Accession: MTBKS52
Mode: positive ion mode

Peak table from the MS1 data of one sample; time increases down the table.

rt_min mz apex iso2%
15.23 562.500 4.7e1 -
15.23 552.517 4.4e1 -
15.23 604.538 4.2e1 -
15.23 648.597 3.4e1 -
15.23 100.964 3.0e1 -
15.23 525.491 2.6e1 -
15.24 496.461 3.8e1 -
15.24 662.618 3.5e1 -
15.24 658.588 2.6e1 -
15.24 609.559 1.9e1 -
15.24 555.539 1.7e1 -
15.25 165.990 4.4e1 -
15.25 494.430 3.7e1 -
15.25 480.417 2.9e1 -
15.25 633.561 2.1e1 -
15.25 715.151 1.7e1 -
15.25 670.581 1.6e1 -
15.25 481.413 1.5e1 -
15.25 665.639 1.4e1 -
15.25 629.545 1.1e1 -
15.25 113.970 3.0e1 -
15.25 642.558 2.5e1 -
15.25 614.511 2.4e1 -
15.25 577.518 2.3e1 -
15.25 273.165 1.9e1 -
15.25 510.354 1.7e1 -
15.25 124.966 1.3e1 -
15.25 128.956 1.1e1 -
15.26 471.300 6.3e1 -
15.26 510.474 4.7e1 -
15.26 540.512 4.1e1 -
15.26 101.017 3.4e1 -
15.26 646.583 3.2e1 -
15.26 146.983 3.1e1 -
15.26 586.507 2.7e1 -
15.26 601.517 1.4e1 -
15.27 577.510 3.5e1 -
15.27 470.442 2.1e1 -
15.27 674.596 1.9e1 -
15.27 659.590 1.5e1 -
15.27 137.968 1.5e1 -
15.28 101.076 6.6e1 -
15.28 608.574 4.9e1 -
15.28 574.502 3.0e1 -
15.28 244.880 2.0e1 -
15.29 588.521 3.4e1 -
15.29 630.544 3.4e1 -
15.29 286.901 2.7e1 -
15.29 541.172 1.8e1 -
15.29 110.522 1.0e1 -
15.30 101.015 3.6e1 -
15.30 482.438 3.1e1 -
15.30 537.484 3.0e1 -
15.30 927.158 2.0e1 -
15.30 531.235 1.1e1 -
15.31 538.490 5.8e1 -
15.31 548.485 4.7e1 -
15.31 634.588 4.4e1 -
15.31 532.453 2.8e1 -
15.31 140.965 2.4e1 -
15.31 675.633 1.8e1 -
15.31 539.173 1.2e1 -
15.31 552.508 5.9e1 -
15.31 559.105 4.2e1 -
15.31 508.247 2.4e1 -
15.31 661.609 2.0e1 -
15.31 504.417 1.5e1 -
15.31 113.519 1.3e1 -
15.31 728.655 1.0e1 -
15.32 799.466 4.4e1 -
15.32 600.511 3.0e1 -
15.32 506.445 2.7e1 -
15.32 138.982 2.6e1 -
15.32 539.508 2.5e1 -
15.32 541.510 1.7e1 -
15.32 705.631 1.1e1 -
15.33 566.531 5.5e1 -
15.33 622.577 4.9e1 -
15.33 165.995 4.1e1 -
15.33 565.511 3.3e1 -
15.33 633.582 2.0e1 -
15.33 507.442 1.7e1 -
15.33 690.639 1.7e1 -
15.34 510.475 3.9e1 -
15.34 494.786 1.8e1 -
15.34 156.997 1.8e1 -
15.34 172.984 1.1e1 -
15.34 112.973 1.1e1 -
15.35 546.463 3.9e1 -
15.35 508.451 3.8e1 -
15.35 512.481 3.1e1 -
15.35 595.561 3.0e1 -
15.35 672.603 2.6e1 -
15.35 664.627 2.5e1 -
15.35 525.496 2.5e1 -
15.35 154.973 1.9e1 -
15.35 163.991 1.2e1 -
15.35 102.512 1.2e1 -
15.36 604.541 5.2e1 -
15.36 596.576 4.4e1 -
